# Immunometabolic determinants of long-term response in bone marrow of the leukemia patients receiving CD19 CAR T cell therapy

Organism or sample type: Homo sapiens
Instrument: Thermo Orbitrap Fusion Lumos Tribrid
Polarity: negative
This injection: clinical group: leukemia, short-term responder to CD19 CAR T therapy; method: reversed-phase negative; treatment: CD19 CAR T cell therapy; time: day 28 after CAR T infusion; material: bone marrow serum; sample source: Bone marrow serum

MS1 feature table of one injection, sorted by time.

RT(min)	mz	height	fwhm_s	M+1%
1.22	952.164	3.9e5	2	-
1.22	189.088	3.0e5	3	-
1.22	171.078	2.7e5	7	-
1.22	674.038	2.7e5	11	-
1.22	229.083	2.6e5	3	-
1.22	291.767	2.4e5	7	-
1.22	211.070	2.0e5	6	-
1.22	975.155	2.0e5	3	-
1.22	1070.118	1.6e5	5	-
1.23	963.194	7.6e5	5	38
1.23	678.055	1.8e5	5	-
1.24	255.060	6.0e5	6	-
1.24	371.024	5.0e5	5	-
1.24	547.151	4.1e5	4	-
1.24	173.843	3.8e5	2	-
1.24	100.934	3.5e5	13	-
1.24	175.840	2.8e5	8	-
1.24	368.985	2.4e5	6	-
1.24	416.985	2.4e5	2	-
1.24	452.962	2.3e5	2	-
1.24	724.974	1.9e5	4	-
1.24	986.178	1.9e5	3	-
1.24	349.042	1.8e5	5	-
1.25	201.802	1.2e6	3	-
1.25	459.913	9.0e5	2	-
1.25	702.032	7.8e5	3	29
1.25	693.084	7.8e5	3	22
1.25	157.863	6.0e5	3	-
1.25	461.910	5.9e5	2	-
1.25	193.816	5.4e5	3	-
1.25	437.930	5.2e5	3	-
1.25	366.985	5.0e5	4	-
1.25	154.869	4.4e5	4	-
1.25	207.837	4.3e5	3	-
1.25	450.965	3.5e5	6	-
1.25	373.000	3.4e5	3	-
1.25	156.866	3.3e5	3	-
1.25	654.074	3.0e5	9	-
1.25	569.132	2.9e5	5	-
1.25	399.958	2.8e5	6	-
1.25	124.991	2.6e5	2	-
1.25	696.021	2.4e5	6	-
1.25	373.022	2.4e5	4	-
1.25	151.874	2.2e5	3	-
1.25	591.115	2.2e5	5	-
1.25	709.055	2.1e5	3	-
1.25	701.193	1.8e5	5	-
1.25	1016.106	1.7e5	3	-
1.26	667.070	1.1e6	3	32
1.26	374.979	5.9e5	2	-
1.26	515.064	5.0e5	3	-
1.26	170.833	4.6e5	2	-
1.26	719.994	4.5e5	3	36
1.26	711.047	3.9e5	3	-
1.26	168.836	3.2e5	2	-
1.26	660.044	2.5e5	9	-
1.26	373.995	2.0e5	4	-
1.26	800.007	1.9e5	3	-
1.26	448.945	1.8e5	2	-
1.26	733.032	1.8e5	3	-
1.27	645.088	1.0e6	3	21
1.27	710.980	8.4e5	9	35
1.27	412.991	8.0e5	11	22
1.27	756.044	7.4e5	10	36
1.27	344.020	6.5e5	9	-
1.27	656.073	6.1e5	11	25
1.27	1003.070	5.3e5	10	-
1.27	994.123	4.7e5	9	55
1.27	747.049	4.2e5	5	-
1.27	778.026	3.4e5	7	50
1.27	632.206	2.9e5	3	-
1.27	961.153	2.8e5	6	65
1.27	985.128	2.7e5	6	-
1.27	769.031	2.5e5	3	-
1.27	287.052	2.3e5	4	-
1.27	786.975	1.8e5	11	-
1.27	652.076	1.8e5	15	-
1.27	959.160	1.8e5	5	-
1.27	281.997	1.7e5	14	-
1.28	972.140	1.3e6	11	-
1.28	963.146	8.7e5	10	49
1.28	184.986	5.7e5	9	-
1.28	607.133	4.4e5	8	-
1.28	207.051	2.5e5	5	-
1.28	255.008	2.4e5	11	-
1.28	940.168	2.3e5	10	-
1.28	992.080	2.2e5	10	-
1.28	144.067	2.1e5	2	-
1.28	996.079	2.1e5	12	-
1.28	1025.052	1.9e5	9	-
1.29	951.162	8.8e5	8	39
1.29	477.077	6.5e5	7	-
1.29	151.007	3.2e5	3	-
1.29	919.182	2.3e5	7	63
1.30	660.102	2.5e5	10	-
1.30	163.025	2.5e5	9	-
1.30	1264.230	2.2e5	6	-
1.30	1028.079	2.1e5	6	-
1.30	1189.337	1.9e5	3	-
1.30	913.214	1.8e5	7	-
1.30	929.182	1.8e5	6	-
1.30	605.099	1.7e5	3	-
1.30	725.069	1.6e5	12	-
1.30	111.009	7.0e5	4	-
1.30	119.035	4.8e5	3	-
1.30	659.102	3.3e5	5	-
1.30	943.166	3.2e5	9	-
1.30	632.092	3.1e5	7	-
1.30	975.166	2.8e5	6	36
1.30	681.084	2.4e5	8	-
1.30	311.001	2.3e5	10	-
1.30	1242.250	1.9e5	6	-
1.30	928.176	1.9e5	4	-
1.30	499.058	1.7e5	6	-
1.31	254.982	1.2e6	3	-
1.31	418.964	5.7e5	14	-
1.31	505.093	4.9e5	3	-
1.31	115.004	4.1e5	5	-
1.31	341.002	3.6e5	12	-
1.31	154.999	3.1e5	3	-
1.31	687.002	3.0e5	12	-
1.31	1004.074	2.9e5	10	-
1.31	527.027	2.7e5	3	-
1.31	129.019	2.5e5	5	-
1.31	147.030	2.3e5	9	-
1.31	997.149	1.9e5	8	-
1.32	682.084	2.3e5	6	-
1.33	111.009	8.4e5	5	-
1.33	995.078	4.6e5	12	-
1.33	411.031	2.6e5	11	-
1.33	338.006	2.1e5	15	-
1.33	403.061	1.7e5	10	-
1.33	965.150	1.6e5	10	-
1.34	639.094	1.0e6	8	-
1.34	942.166	7.1e5	8	-
1.34	634.091	6.2e5	9	31
1.34	178.294	3.8e5	5	-
1.34	939.169	2.4e5	8	-
1.34	117.019	2.1e5	6	-
1.34	948.163	1.9e5	10	-
1.35	415.964	4.5e5	11	-
1.35	416.963	4.3e5	11	-
1.35	578.080	3.3e5	11	-
1.35	417.965	2.8e5	11	-
1.35	285.823	1.9e5	8	-
1.36	994.075	9.6e5	11	-
1.36	648.079	8.1e5	13	-
1.36	119.035	6.5e5	7	-
1.36	389.014	5.6e5	10	-
1.36	292.066	4.3e5	6	-
1.36	641.091	4.3e5	7	30
1.36	256.015	3.8e5	16	-
1.36	414.963	2.6e5	14	-
1.36	227.984	2.4e5	16	-
1.36	693.006	1.6e5	7	-
1.37	348.998	7.5e5	8	-
1.37	124.122	6.9e5	2	-
1.37	329.030	6.4e5	7	-
1.37	368.984	3.7e5	14	-
1.37	640.096	3.5e5	9	-
1.37	1016.058	2.3e5	6	58
1.37	972.092	2.1e5	11	-
1.37	724.973	2.0e5	5	-
1.37	606.074	1.8e5	6	-
1.37	416.139	1.8e5	3	-
1.38	146.046	1.2e6	3	-
1.38	233.078	1.1e6	16	9
1.38	348.001	9.4e5	6	-
1.38	651.074	6.4e5	13	-
1.38	175.072	3.5e5	8	-
1.38	174.041	2.4e5	5	-
1.38	298.009	2.3e5	16	-
1.38	459.133	2.3e5	2	-
1.38	458.134	2.2e5	3	-
1.38	291.767	2.0e5	3	-
1.38	290.406	1.9e5	4	-
1.38	379.972	1.7e5	7	-
1.39	412.966	5.6e5	18	-
1.39	420.965	2.5e5	15	-
1.39	157.062	2.0e5	9	-
1.39	310.023	1.9e5	8	-
1.40	452.079	6.0e5	3	21
1.40	337.015	2.0e5	7	-
1.41	157.901	5.3e5	2	-
1.41	443.921	4.3e5	9	25
1.41	993.081	1.7e5	13	-
1.42	719.995	1.2e6	5	-
1.42	689.066	8.8e5	7	28
1.42	515.064	7.6e5	5	19
1.42	698.013	6.4e5	6	36
1.42	678.008	5.6e5	5	-
1.42	985.081	4.8e5	7	50
1.42	569.085	4.8e5	7	24
1.42	432.977	4.7e5	14	-
1.42	679.009	4.6e5	7	-
1.42	963.098	3.0e5	6	-
1.42	718.000	2.8e5	5	65
1.42	265.031	2.8e5	7	-
1.42	673.232	2.4e5	4	-
1.42	472.969	2.4e5	6	-
